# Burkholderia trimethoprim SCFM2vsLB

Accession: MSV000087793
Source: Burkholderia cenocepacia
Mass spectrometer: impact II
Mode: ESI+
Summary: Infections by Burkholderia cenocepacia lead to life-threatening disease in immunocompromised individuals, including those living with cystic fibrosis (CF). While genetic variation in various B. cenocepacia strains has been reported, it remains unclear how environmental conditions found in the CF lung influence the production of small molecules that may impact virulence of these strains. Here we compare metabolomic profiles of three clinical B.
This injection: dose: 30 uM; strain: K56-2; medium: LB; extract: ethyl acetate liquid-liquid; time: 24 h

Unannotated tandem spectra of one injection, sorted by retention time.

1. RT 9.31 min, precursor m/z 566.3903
Product m/z,Abund
95.034,6
157.145,7
179.127,31
211.117,13
223.141,28
244.214,21
266.196,12
296.193,100
297.196,9
312.159,5

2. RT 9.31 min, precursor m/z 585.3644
Product m/z,Abund
216.122,13
282.161,26
300.172,19
310.210,28
312.159,74
313.161,10
330.170,59
348.179,24
512.312,9
555.365,100

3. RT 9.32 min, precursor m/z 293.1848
Product m/z,Abund
95.034,23
122.057,17
179.128,100
200.096,7
211.118,54
223.141,94
240.179,15
249.184,15
250.147,9
266.196,44

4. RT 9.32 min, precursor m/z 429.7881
Product m/z,Abund
73.052,8
86.060,20
100.075,8
157.145,42
227.212,23
244.214,100
282.161,11
312.159,31
330.170,28
348.178,11

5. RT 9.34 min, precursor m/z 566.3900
Product m/z,Abund
95.034,4
157.145,7
179.127,23
211.117,11
223.141,20
227.211,3
244.214,21
266.196,10
296.193,100
312.158,4

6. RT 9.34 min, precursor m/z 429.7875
Product m/z,Abund
86.060,17
114.091,9
157.146,42
227.211,17
244.214,100
282.161,12
300.172,10
312.158,30
330.169,26
348.180,9

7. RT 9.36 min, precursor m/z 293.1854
Product m/z,Abund
95.034,27
122.057,21
150.088,9
179.127,100
211.117,50
223.141,92
240.179,15
249.184,15
250.147,6
266.196,39

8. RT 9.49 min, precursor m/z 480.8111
Product m/z,Abund
86.060,5
127.111,5
244.215,41
313.203,100
344.209,42
414.206,27
432.217,21

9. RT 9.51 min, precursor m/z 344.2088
Product m/z,Abund
196.595,8
207.606,39
216.611,100
313.202,46
330.150,6

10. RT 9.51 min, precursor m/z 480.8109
Product m/z,Abund
86.096,5
244.214,42
313.203,100
344.208,45
414.205,32
432.218,18

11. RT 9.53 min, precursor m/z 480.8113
Product m/z,Abund
244.214,45
313.203,100
322.209,10
344.209,48
414.206,29
432.218,22

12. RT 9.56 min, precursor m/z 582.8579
Product m/z,Abund
312.157,3
395.232,100
404.238,40
582.857,50

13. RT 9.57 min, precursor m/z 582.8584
Product m/z,Abund
312.158,3
395.232,100
404.238,50
582.858,52

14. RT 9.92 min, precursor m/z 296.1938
Product m/z,Abund
95.034,27
122.057,19
136.072,3
179.127,100
211.117,54
223.141,92
266.196,43
296.193,49

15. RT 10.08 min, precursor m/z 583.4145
Product m/z,Abund
95.034,19
122.057,8
179.128,44
211.117,20
223.141,59
266.196,9
296.194,94
310.209,100
555.364,4

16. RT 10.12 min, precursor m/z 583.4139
Product m/z,Abund
95.033,21
122.057,10
124.072,3
150.089,6
179.127,51
211.117,25
223.141,63
266.196,9
296.193,93
310.209,100

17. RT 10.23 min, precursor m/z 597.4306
Product m/z,Abund
95.034,11
122.057,4
150.088,4
179.127,13
193.143,11
223.141,18
237.157,19
280.211,7
310.209,100
569.384,3

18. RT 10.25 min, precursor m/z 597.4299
Product m/z,Abund
95.034,11
122.057,4
150.089,3
179.127,12
223.141,18
237.157,16
280.211,7
310.209,100
569.381,2

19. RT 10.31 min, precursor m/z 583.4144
Product m/z,Abund
95.033,23
108.041,15
179.127,44
193.143,12
211.117,19
223.141,57
237.156,21
266.196,12
296.194,88
310.209,100

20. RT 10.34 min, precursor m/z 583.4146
Product m/z,Abund
95.033,21
122.057,8
150.088,6
179.128,36
193.143,11
223.141,52
237.157,17
266.196,10
296.193,97
310.208,100

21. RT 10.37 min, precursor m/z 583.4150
Product m/z,Abund
95.034,19
122.057,8
150.088,5
179.127,33
193.143,11
223.141,47
237.156,16
296.193,95
310.209,100

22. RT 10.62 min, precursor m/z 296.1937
Product m/z,Abund
108.041,23
122.057,16
136.073,3
179.127,100
211.117,57
223.141,79
266.195,38
296.193,45

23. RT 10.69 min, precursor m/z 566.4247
Product m/z,Abund
95.034,10
122.057,5
179.127,24
223.141,32
293.219,41
296.194,100

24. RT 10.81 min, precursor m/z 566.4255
Product m/z,Abund
95.034,10
110.056,5
179.127,18
223.140,27
296.193,100

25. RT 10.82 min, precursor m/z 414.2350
Product m/z,Abund
91.054,3
119.085,58
396.224,25
414.235,100

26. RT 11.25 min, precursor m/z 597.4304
Product m/z,Abund
95.033,22
108.041,16
179.127,32
207.159,26
223.141,33
239.148,13
251.172,45
266.196,13
296.193,100
324.225,96

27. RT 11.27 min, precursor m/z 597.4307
Product m/z,Abund
95.034,23
122.057,11
179.127,23
207.159,26
211.117,14
223.141,30
239.148,11
251.173,37
296.193,100
324.224,97

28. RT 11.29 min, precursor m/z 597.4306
Product m/z,Abund
95.034,19
122.057,8
179.127,23
207.159,21
211.117,13
223.141,28
251.172,34
266.196,10
296.193,100
324.224,97

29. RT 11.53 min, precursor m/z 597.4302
Product m/z,Abund
95.034,21
122.057,8
150.088,4
179.128,24
207.159,20
223.141,32
251.173,34
294.227,10
296.194,97
324.224,100

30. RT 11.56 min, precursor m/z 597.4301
Product m/z,Abund
95.034,24
122.057,10
179.127,30
207.158,26
211.118,14
223.141,34
251.172,40
266.195,10
296.193,100
324.225,94

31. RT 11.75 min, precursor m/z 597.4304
Product m/z,Abund
95.034,20
122.057,6
179.128,23
207.159,22
211.118,14
223.141,32
251.173,35
266.195,10
296.193,92
324.225,100

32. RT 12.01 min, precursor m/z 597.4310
Product m/z,Abund
95.034,23
122.057,9
179.128,26
207.158,24
223.141,37
239.149,13
251.172,35
266.196,11
296.194,98
324.225,100

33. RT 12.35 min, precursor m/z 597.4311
Product m/z,Abund
95.034,23
122.057,9
150.089,5
179.127,23
207.158,21
223.141,33
251.173,33
266.195,11
296.194,99
324.225,100

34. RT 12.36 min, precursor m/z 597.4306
Product m/z,Abund
95.034,19
122.058,9
150.088,5
179.127,30
207.159,21
223.141,39
251.172,42
266.196,9
296.194,97
324.225,100

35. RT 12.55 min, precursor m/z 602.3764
Product m/z,Abund
95.034,7
122.057,3
178.118,2
207.158,10
251.173,17
272.244,5
301.140,100
324.225,47

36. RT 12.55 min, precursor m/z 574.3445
Product m/z,Abund
95.034,4
179.128,10
223.142,14
296.194,40
301.140,100

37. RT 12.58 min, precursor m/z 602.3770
Product m/z,Abund
95.034,6
122.057,2
207.159,11
251.172,17
272.245,5
301.140,100
324.225,45

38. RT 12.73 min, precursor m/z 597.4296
Product m/z,Abund
95.034,23
164.104,4
179.127,23
223.140,25
251.173,30
266.194,13
296.194,92
324.225,100

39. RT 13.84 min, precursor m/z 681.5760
Product m/z,Abund
115.086,100
237.222,4
352.285,19
681.577,75

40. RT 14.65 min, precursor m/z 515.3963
Product m/z,Abund
71.085,4
85.101,7
112.028,28
131.001,16
231.143,37
295.195,20
313.205,13
350.258,100
387.241,19
515.396,38

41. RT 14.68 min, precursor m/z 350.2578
Product m/z,Abund
71.086,3
95.085,6
112.028,18
131.001,39
231.143,12
295.195,30
313.205,23
350.258,100

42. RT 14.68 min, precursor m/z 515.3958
Product m/z,Abund
112.028,25
131.001,11
223.048,22
231.143,38
295.194,19
313.206,11
331.215,7
350.257,100
387.242,16
515.394,32

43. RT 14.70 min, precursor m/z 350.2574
Product m/z,Abund
81.070,3
95.086,7
112.028,16
131.001,41
231.142,12
295.194,30
313.205,19
350.257,100

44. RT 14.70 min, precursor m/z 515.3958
Product m/z,Abund
95.086,5
112.028,29
131.002,12
223.049,22
231.143,37
295.194,20
313.205,10
350.257,100
387.242,17
515.395,34

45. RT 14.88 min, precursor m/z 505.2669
Product m/z,Abund
81.070,3
124.112,22
136.052,100
138.049,16
162.068,4
218.131,4
505.267,43

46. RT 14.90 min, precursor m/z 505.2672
Product m/z,Abund
124.112,23
136.052,100
138.049,18
218.131,3
505.267,41

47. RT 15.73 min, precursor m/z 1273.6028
Product m/z,Abund
525.180,2
581.242,41
637.305,100
1273.603,43

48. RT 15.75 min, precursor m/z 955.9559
Product m/z,Abund
525.178,3
581.242,31
637.304,100

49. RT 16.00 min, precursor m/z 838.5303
Product m/z,Abund
283.120,5
356.173,18
425.232,7
652.395,14
838.529,100

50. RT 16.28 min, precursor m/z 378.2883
Product m/z,Abund
85.100,9
131.001,41
223.048,12
323.225,34
359.247,11
378.288,100

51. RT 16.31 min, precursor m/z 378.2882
Product m/z,Abund
131.001,40
223.049,14
323.225,29
378.287,100

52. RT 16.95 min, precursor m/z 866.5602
Product m/z,Abund
212.200,5
326.176,11
356.173,29
425.231,14
443.242,6
538.315,3
611.367,12
680.426,19
793.508,6
866.561,100

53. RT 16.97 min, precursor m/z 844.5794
Product m/z,Abund
212.200,17
254.169,2
272.180,3
316.180,100
334.191,20
360.180,3
385.238,7
403.248,6
571.375,95

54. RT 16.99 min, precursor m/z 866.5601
Product m/z,Abund
212.200,6
283.120,11
326.175,13
356.173,38
425.231,19
443.241,7
611.368,16
680.426,23
793.509,6
866.562,100

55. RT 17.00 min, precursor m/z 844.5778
Product m/z,Abund
212.200,17
272.179,3
290.190,2
316.181,100
317.184,14
334.191,17
360.182,3
385.238,7
403.249,6
571.375,91

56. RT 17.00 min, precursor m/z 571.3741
Product m/z,Abund
127.111,16
144.138,11
186.106,11
212.201,30
222.127,9
272.180,15
290.190,7
316.181,57
334.191,14
571.375,100

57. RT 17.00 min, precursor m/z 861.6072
Product m/z,Abund
212.201,20
234.183,3
316.181,95
334.192,21
356.173,26
425.232,11
571.375,100
680.425,19

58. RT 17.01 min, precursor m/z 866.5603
Product m/z,Abund
212.200,10
283.120,13
326.175,17
356.173,53
425.231,29
443.241,10
593.358,6
611.368,22
680.425,30
866.562,100

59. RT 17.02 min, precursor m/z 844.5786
Product m/z,Abund
212.200,17
272.180,3
290.191,2
316.181,100
334.191,20
385.239,7
403.250,6
571.375,85

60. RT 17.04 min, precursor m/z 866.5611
Product m/z,Abund
212.200,7
283.121,11
326.175,13
356.173,41
425.231,19
443.242,8
611.368,17
680.425,23
793.509,7
866.562,100

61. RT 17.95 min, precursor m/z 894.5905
Product m/z,Abund
326.175,8
356.173,27
384.204,12
425.231,12
611.368,6
639.399,11
680.425,8
708.455,13
821.541,6
894.592,100

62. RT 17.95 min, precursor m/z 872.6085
Product m/z,Abund
212.200,15
240.231,10
316.180,100
334.191,19
344.211,44
362.222,10
385.238,7
403.249,6
571.375,46
599.406,86

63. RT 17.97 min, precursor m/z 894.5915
Product m/z,Abund
283.121,6
326.176,7
356.173,26
384.205,12
425.231,11
611.367,6
639.400,11
680.425,7
708.456,14
894.593,100

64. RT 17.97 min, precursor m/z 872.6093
Product m/z,Abund
212.200,14
240.232,9
316.180,100
334.191,21
344.212,40
362.223,11
385.238,8
403.249,6
571.375,44
599.406,84

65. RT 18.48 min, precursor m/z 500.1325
Product m/z,Abund
193.079,9
275.027,9
289.042,12
293.038,28
295.036,8
303.032,31
305.031,9
307.054,41
317.049,41
500.132,100

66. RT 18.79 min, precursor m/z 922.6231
Product m/z,Abund
311.151,4
356.173,11
384.205,16
453.261,6
639.398,10
667.430,4
708.458,12
736.485,4
849.573,4
922.624,100

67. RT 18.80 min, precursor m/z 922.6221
Product m/z,Abund
311.151,6
354.206,7
356.173,13
384.204,26
425.231,6
453.261,9
639.399,11
708.458,12
736.488,6
922.624,100

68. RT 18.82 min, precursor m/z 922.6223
Product m/z,Abund
326.176,5
356.173,12
384.205,16
453.263,6
639.400,10
667.433,4
708.457,10
736.489,5
849.571,5
922.625,100

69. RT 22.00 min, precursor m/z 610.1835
Product m/z,Abund
73.047,67
147.065,36
149.045,22
221.084,54
266.999,51
281.051,45
285.010,37
299.062,26
355.070,100
610.185,83
